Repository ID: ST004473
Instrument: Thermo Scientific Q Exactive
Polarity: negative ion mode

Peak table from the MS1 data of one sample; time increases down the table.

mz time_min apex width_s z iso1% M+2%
246.898 8.10 8.6e4 46 - - -
176.984 8.15 1.0e5 17 - - -
101.981 8.17 4.9e4 52 - - -
262.929 8.17 4.4e4 64 - - -
259.113 8.22 1.0e5 14 - - -
151.026 8.22 6.8e4 13 - - -
88.998 8.25 9.2e4 19 - - -
151.061 8.25 5.8e4 10 - - -
322.089 8.27 1.4e5 14 - - -
140.963 8.27 1.4e5 17 - - -
298.044 8.27 1.1e5 11 - - -
364.125 8.27 8.1e4 13 - - -
346.050 8.27 4.8e4 11 - - -
334.021 8.27 4.1e4 11 - - -
171.114 8.29 3.5e5 9 - - -
322.077 8.29 3.5e5 10 1 9 -
303.081 8.29 2.9e5 10 - - -
276.062 8.29 2.8e5 11 1 10 30
240.086 8.29 2.1e5 13 - - -
219.101 8.29 1.6e5 10 - - -
318.029 8.29 1.2e5 9 - - -
459.196 8.29 1.1e5 9 - - -
244.100 8.29 1.0e5 11 1 19 -
194.046 8.29 9.9e4 14 - - -
445.200 8.29 8.7e4 7 - - -
382.110 8.29 8.1e4 11 - - -
321.081 8.29 7.0e4 9 - - -
320.026 8.29 5.8e4 13 - - -
262.067 8.29 4.9e4 10 - - -
153.103 8.29 4.3e4 9 - - -
136.863 8.29 3.9e4 17 - - -
344.071 8.29 3.9e4 16 - - -
517.155 8.29 3.8e4 6 - - -
481.178 8.29 3.8e4 7 - - -
138.020 8.32 4.2e5 28 - - -
236.992 8.32 4.0e4 53 - - -
218.207 8.34 3.5e5 10 1 10 -
143.021 8.34 1.1e5 171 - - -
336.136 8.34 8.4e4 16 - - -
141.071 8.36 1.4e5 19 - - -
181.073 8.36 1.2e5 10 - - -
181.010 8.41 2.4e5 55 - - -
127.001 8.44 2.1e5 86 - - -
286.974 8.46 4.8e4 46 - - -
294.904 8.46 4.6e4 14 - - -
299.006 8.46 4.3e4 30 - - -
100.986 8.46 4.3e4 68 - - -
228.932 8.48 1.1e5 51 - - -
143.991 8.48 1.0e5 43 - - -
188.939 8.48 9.1e4 49 - - -
246.981 8.48 8.9e4 43 - - -
270.943 8.48 8.4e4 49 - - -
176.984 8.48 7.6e4 14 - - -
139.015 8.48 7.3e4 19 - - -
322.968 8.48 3.7e4 32 - - -
204.971 8.51 1.7e5 49 - - -
162.960 8.51 1.5e5 51 - - -
141.070 8.51 1.4e5 19 - - -
90.971 8.51 7.9e4 35 - - -
256.996 8.51 4.7e4 27 - - -
123.989 8.53 8.3e4 66 - - -
152.996 8.56 2.1e5 11 - - -
140.963 8.56 1.4e5 13 - - -
88.997 8.56 9.8e4 14 - - -
225.065 8.58 3.6e5 6 1 14 -
331.029 8.58 5.0e4 6 - - -
202.990 8.60 2.3e5 13 1 10 -
307.068 8.60 1.3e5 14 - - -
160.062 8.60 1.1e5 13 - - -
72.009 8.60 9.3e4 6 - - -
283.023 8.60 6.2e4 9 - - -
166.014 8.60 4.5e4 105 - - -
213.015 8.60 4.3e4 10 - - -
429.155 8.63 1.8e5 10 1 16 -
288.060 8.63 1.2e5 13 - - -
151.040 8.63 1.0e5 108 - - -
159.093 8.63 8.8e4 13 - - -
161.036 8.63 6.5e4 52 - - -
130.066 8.63 6.4e4 16 - - -
344.027 8.63 4.8e4 14 - - -
133.051 8.63 4.4e4 30 - - -
236.953 8.63 4.3e4 99 - - -
142.066 8.65 3.7e5 13 - - -
249.049 8.65 3.1e5 18 - - -
368.162 8.65 2.9e5 10 1 30 -
261.041 8.65 2.9e5 13 1 15 32
165.006 8.65 2.2e5 8 - - -
248.054 8.65 2.0e5 17 - - -
204.080 8.65 1.7e5 13 - - -
262.049 8.65 1.2e5 20 - - -
117.054 8.65 1.1e5 13 - - -
328.078 8.65 1.1e5 21 - - -
412.126 8.65 1.0e5 13 - - -
577.205 8.65 9.9e4 10 - - -
150.002 8.65 9.6e4 119 - - -
183.103 8.65 8.6e4 109 - - -
213.186 8.65 8.4e4 118 - - -
299.071 8.65 8.3e4 13 - - -
407.173 8.65 8.2e4 10 - - -
239.059 8.65 7.3e4 13 - - -
451.136 8.65 6.4e4 8 - - -
262.023 8.65 5.6e4 16 - - -
385.109 8.65 5.4e4 16 - - -
298.943 8.65 5.1e4 8 - - -
141.056 8.65 4.9e4 46 - - -
172.142 8.65 4.6e4 23 - - -
379.045 8.65 4.5e4 10 - - -
449.084 8.65 4.2e4 14 - - -
186.056 8.65 4.1e4 13 - - -
329.151 8.67 4.3e5 11 1 32 -
222.030 8.67 4.1e5 17 1 9 27
390.144 8.67 4.0e5 10 1 24 -
118.066 8.67 3.2e5 17 1 14 -
146.061 8.67 1.3e5 17 - - -
280.013 8.67 1.1e5 11 - - -
280.050 8.67 1.0e5 18 - - -
157.077 8.67 7.1e4 18 - - -
338.037 8.67 7.1e4 10 - - -
448.102 8.67 6.5e4 11 - - -
367.107 8.67 5.4e4 7 - - -
250.982 8.67 5.3e4 10 - - -
143.916 8.67 4.8e4 18 - - -
149.061 8.67 4.2e4 21 - - -
445.092 8.70 3.7e5 11 1 23 41
203.175 8.70 2.3e5 13 - - -
322.061 8.70 2.2e5 17 1 16 -
135.971 8.70 1.5e5 21 - - -
253.033 8.70 1.4e5 20 - - -
302.107 8.70 1.1e5 11 - - -
306.084 8.70 1.0e5 18 - - -
160.936 8.70 8.0e4 14 - - -
155.071 8.70 7.6e4 23 - - -
385.071 8.70 7.0e4 10 - - -
550.149 8.70 7.0e4 10 - - -
183.005 8.70 6.7e4 105 - - -
278.001 8.70 6.6e4 17 - - -
147.947 8.70 6.4e4 16 - - -
484.102 8.70 5.8e4 10 - - -
538.194 8.70 5.4e4 10 - - -
472.146 8.70 5.0e4 14 - - -
427.118 8.70 4.7e4 8 - - -
409.091 8.70 4.2e4 7 - - -
125.900 8.72 4.0e5 16 - - -
134.865 8.72 3.4e5 17 - - -
119.050 8.72 3.4e5 16 1 13 -
199.170 8.72 2.8e5 350 1 17 -
125.899 8.72 2.5e5 16 - - -
134.866 8.72 2.3e5 18 - - -
286.067 8.72 1.6e5 18 1 23 -
136.863 8.72 1.5e5 18 - - -
72.009 8.72 1.4e5 14 - - -
127.897 8.72 1.2e5 16 - - -
200.048 8.72 1.0e5 13 - - -
391.125 8.72 8.6e4 14 - - -
95.025 8.72 8.2e4 108 - - -
180.067 8.72 7.4e4 41 - - -
138.988 8.72 6.4e4 7 - - -
433.136 8.72 6.2e4 11 - - -
136.862 8.72 5.7e4 16 - - -
219.077 8.72 5.3e4 21 - - -
261.063 8.72 4.3e4 14 - - -
173.118 8.72 4.0e4 17 - - -
89.051 8.74 1.0e5 23 - - -
232.069 8.74 8.7e4 23 - - -
114.936 8.74 6.5e4 17 - - -
163.063 8.74 5.4e4 13 - - -
341.032 8.74 5.2e4 16 - - -
157.006 8.74 4.2e4 13 - - -
167.108 8.74 3.9e4 53 - - -
146.046 8.77 2.0e5 10 - - -
141.071 8.77 1.4e5 14 - - -
158.939 8.77 1.1e5 18 - - -
160.062 8.77 5.1e4 9 - - -
149.049 8.77 4.1e4 11 - - -
116.934 8.77 4.1e4 23 - - -
238.040 8.79 7.0e4 18 - - -
457.097 8.79 5.3e4 23 - - -
136.017 8.79 4.3e4 14 - - -
189.070 8.82 6.3e4 7 - - -
180.041 8.82 4.3e4 30 - - -
362.054 8.82 3.8e4 24 - - -
105.989 8.84 3.7e5 120 - - -
141.071 8.84 1.4e5 10 - - -
202.026 8.84 1.3e5 50 - - -
310.029 8.84 8.6e4 26 - - -
233.057 8.84 7.9e4 14 - - -
148.952 8.84 6.2e4 115 - - -
352.039 8.84 4.8e4 21 - - -
327.995 8.84 4.1e4 26 - - -
74.024 8.86 2.0e5 31 1 10 -
417.323 8.89 2.2e5 136 1 32 -
326.111 8.89 1.7e5 9 - - -
239.077 8.89 5.7e4 27 - - -
128.082 8.89 4.0e4 18 - - -
260.083 8.91 6.4e4 23 - - -
256.996 8.91 4.7e4 17 - - -
100.040 8.91 3.9e4 38 - - -
156.991 8.93 4.2e5 147 - - -
203.023 8.93 1.4e5 58 - - -
132.982 8.93 1.4e5 20 - - -
223.020 8.93 1.2e5 16 - - -
188.939 8.93 8.4e4 13 - - -
180.926 8.93 7.0e4 14 - - -
202.029 8.93 6.4e4 48 - - -
190.051 8.93 4.4e4 18 - - -
93.046 8.93 3.7e4 14 - - -
204.971 8.96 1.6e5 13 - - -
228.932 8.96 1.0e5 9 - - -
236.971 8.96 7.8e4 54 - - -
123.989 8.96 7.5e4 20 - - -
270.943 8.96 7.0e4 14 - - -
299.006 8.96 5.2e4 13 - - -
246.898 8.96 4.3e4 10 - - -
286.974 8.96 4.2e4 10 - - -
140.964 8.98 1.4e5 17 - - -
164.138 9.01 3.0e5 11 - - -
242.078 9.01 1.8e5 10 1 23 -
88.998 9.01 1.1e5 24 - - -
116.043 9.01 4.4e4 35 - - -
170.082 9.01 3.8e4 10 - - -
130.070 9.03 2.6e5 6 - - -
317.148 9.03 1.8e5 11 - - -
130.065 9.03 1.5e5 15 - - -
295.167 9.03 5.7e4 10 - - -
289.080 9.03 4.4e4 15 - - -
421.227 9.03 4.0e4 20 - - -
130.065 9.05 1.8e5 7 - - -
211.992 9.05 4.8e4 11 - - -
164.139 9.08 2.6e5 10 - - -
272.099 9.08 2.4e5 17 - - -
317.140 9.08 1.3e5 10 - - -
311.169 9.08 1.2e5 24 - - -
299.138 9.08 9.2e4 11 - - -
122.022 9.08 8.7e4 25 - - -
246.028 9.08 8.5e4 8 - - -
89.051 9.08 8.5e4 11 - - -
218.093 9.08 8.3e4 14 - - -
307.047 9.08 7.6e4 7 - - -
265.148 9.08 7.4e4 21 - - -
389.129 9.08 7.2e4 11 - - -
357.109 9.10 4.0e5 13 1 20 -
188.046 9.10 3.8e5 14 - - -
214.070 9.10 2.8e5 15 - - -
113.061 9.10 2.2e5 20 - - -
204.055 9.10 1.7e5 14 - - -
268.122 9.10 1.6e5 14 - - -
159.066 9.10 1.6e5 14 - - -
317.102 9.10 1.5e5 7 - - -
323.157 9.10 1.4e5 11 - - -
359.150 9.10 1.4e5 11 - - -
448.196 9.10 1.1e5 6 - - -
138.988 9.10 1.1e5 18 - - -
199.056 9.10 9.6e4 21 - - -
365.167 9.10 9.1e4 8 - - -
343.173 9.10 8.0e4 8 - - -
228.039 9.10 6.5e4 8 - - -
95.976 9.10 5.9e4 8 - - -
319.097 9.10 5.9e4 8 - - -
127.041 9.10 5.4e4 14 - - -
129.728 9.10 5.0e4 14 - - -
198.075 9.10 4.0e4 17 - - -
246.066 9.12 2.3e5 18 - - -
122.033 9.12 1.8e5 367 - - -
228.064 9.12 1.7e5 17 - - -
190.043 9.12 1.4e5 13 - - -
294.094 9.12 1.1e5 15 - - -
325.184 9.12 1.0e5 18 - - -
128.072 9.12 7.6e4 22 - - -
190.108 9.12 6.7e4 13 - - -
136.991 9.12 6.6e4 28 - - -
136.052 9.12 5.3e4 51 - - -
137.025 9.12 4.7e4 11 - - -
252.083 9.15 2.0e5 15 - - -
318.055 9.15 7.5e4 18 - - -
120.020 9.15 7.3e4 11 - - -
198.954 9.15 7.2e4 10 - - -
248.057 9.15 5.9e4 15 - - -
126.056 9.15 5.0e4 14 - - -
136.863 9.17 1.2e5 7 - - -
71.014 9.17 7.1e4 7 - - -
205.050 9.17 5.4e4 7 - - -
274.097 9.17 5.0e4 10 - - -
250.112 9.17 4.8e4 14 - - -
129.894 9.17 4.2e4 10 - - -
339.200 9.19 5.6e4 14 - - -
213.150 9.19 4.2e4 25 - - -
165.056 9.19 4.1e4 24 - - -
213.186 9.21 7.2e4 35 - - -
136.040 9.21 6.1e4 17 - - -
186.114 9.21 5.4e4 58 - - -
262.929 9.21 4.5e4 8 - - -
128.082 9.21 3.9e4 7 - - -
332.145 9.24 3.0e5 28 - - -
215.129 9.24 7.7e4 55 - - -
243.062 9.24 5.8e4 8 - - -
221.093 9.24 5.5e4 6 - - -
164.035 9.24 4.6e4 10 - - -
331.142 9.24 3.8e4 21 - - -
73.029 9.26 4.0e5 27 - - -
276.044 9.26 1.1e5 21 - - -
201.077 9.26 4.1e4 45 - - -
214.084 9.26 3.7e4 21 - - -
180.926 9.29 8.5e4 41 - - -
148.952 9.29 6.2e4 32 - - -
156.965 9.29 5.9e4 24 - - -
155.071 9.31 5.0e4 18 - - -
144.111 9.31 4.1e4 18 - - -
165.019 9.33 6.7e4 35 - - -
162.960 9.36 2.1e5 71 - - -
164.139 9.36 1.0e5 34 - - -
89.051 9.36 9.0e4 9 - - -
204.913 9.36 4.7e4 20 - - -
286.891 9.36 3.7e4 11 - - -
74.024 9.38 1.5e5 9 - - -
294.904 9.38 4.5e4 16 - - -
157.098 9.40 1.1e5 10 - - -
270.943 9.40 9.4e4 20 - - -
135.894 9.40 7.5e4 20 - - -
130.051 9.40 7.1e4 20 - - -
142.996 9.40 6.5e4 40 - - -
246.898 9.40 5.3e4 18 - - -
286.974 9.40 5.2e4 18 - - -
256.996 9.40 4.7e4 17 - - -
136.892 9.43 2.5e5 18 - - -
204.971 9.43 2.2e5 68 - - -
228.932 9.43 1.4e5 20 - - -
246.981 9.43 1.1e5 68 - - -
94.005 9.43 1.0e5 23 - - -
123.989 9.43 9.8e4 20 - - -
71.014 9.43 9.3e4 20 - - -
101.981 9.43 5.0e4 23 - - -
240.965 9.43 4.3e4 13 - - -
158.939 9.50 1.3e5 10 - - -
219.078 9.50 8.6e4 17 - - -
186.104 9.50 7.1e4 25 - - -
174.056 9.50 5.3e4 25 - - -
159.939 9.50 4.7e4 11 - - -
195.906 9.50 4.2e4 28 - - -
115.070 9.52 3.7e5 27 - - -
128.082 9.52 5.4e4 30 - - -
236.953 9.52 5.3e4 16 - - -
198.075 9.52 4.6e4 11 - - -
165.041 9.52 4.3e4 23 - - -
174.955 9.52 4.3e4 16 - - -
156.005 9.52 3.9e4 14 - - -
130.071 9.55 2.9e5 17 - - -
276.044 9.55 1.2e5 17 - - -
138.988 9.55 1.1e5 18 - - -
88.998 9.55 8.9e4 25 - - -
141.070 9.55 8.7e4 11 - - -
235.072 9.55 8.7e4 14 - - -
190.043 9.55 8.4e4 15 - - -
129.992 9.55 7.1e4 14 - - -
127.989 9.55 6.8e4 28 - - -
254.221 9.55 5.1e4 7 - - -
129.728 9.55 4.6e4 11 - - -
294.011 9.55 4.5e4 11 - - -
228.064 9.57 1.5e5 17 - - -
204.055 9.57 1.4e5 20 - - -
317.140 9.57 1.1e5 14 - - -
120.016 9.57 1.1e5 17 - - -
222.937 9.57 6.7e4 30 - - -
342.016 9.57 6.0e4 15 - - -
248.057 9.57 5.0e4 7 - - -
169.098 9.59 3.2e5 11 - - -
129.039 9.59 2.0e5 31 - - -
115.921 9.59 1.3e5 14 - - -
379.118 9.59 1.2e5 11 - - -
323.157 9.59 1.0e5 11 - - -
246.028 9.59 8.0e4 15 - - -
173.004 9.59 5.3e4 10 - - -
228.039 9.59 5.2e4 7 - - -
128.942 9.59 4.5e4 7 - - -
377.123 9.61 3.0e5 11 - - -
136.863 9.61 1.2e5 13 - - -
359.150 9.61 1.0e5 11 - - -
127.040 9.61 8.2e4 63 - - -
74.962 9.61 8.0e4 8 - - -
250.112 9.61 7.3e4 8 - - -
365.167 9.61 7.3e4 13 - - -
299.138 9.61 6.9e4 10 - - -
147.946 9.61 5.9e4 22 - - -
188.046 9.64 3.1e5 14 - - -
214.070 9.64 2.4e5 17 - - -
252.083 9.64 1.9e5 17 - - -
246.066 9.64 1.9e5 17 - - -
272.099 9.64 1.8e5 18 - - -
268.122 9.64 1.6e5 14 - - -
293.176 9.64 1.5e5 20 - - -
317.102 9.64 1.3e5 13 - - -
294.094 9.64 1.1e5 14 - - -
129.050 9.64 9.5e4 86 - - -
318.055 9.64 8.7e4 15 - - -
199.134 9.64 7.5e4 10 - - -
389.128 9.64 7.3e4 11 - - -
127.898 9.64 7.1e4 8 - - -
343.173 9.64 6.6e4 8 - - -
192.105 9.64 5.5e4 13 - - -
274.097 9.64 5.4e4 7 - - -
187.134 9.64 5.0e4 21 - - -
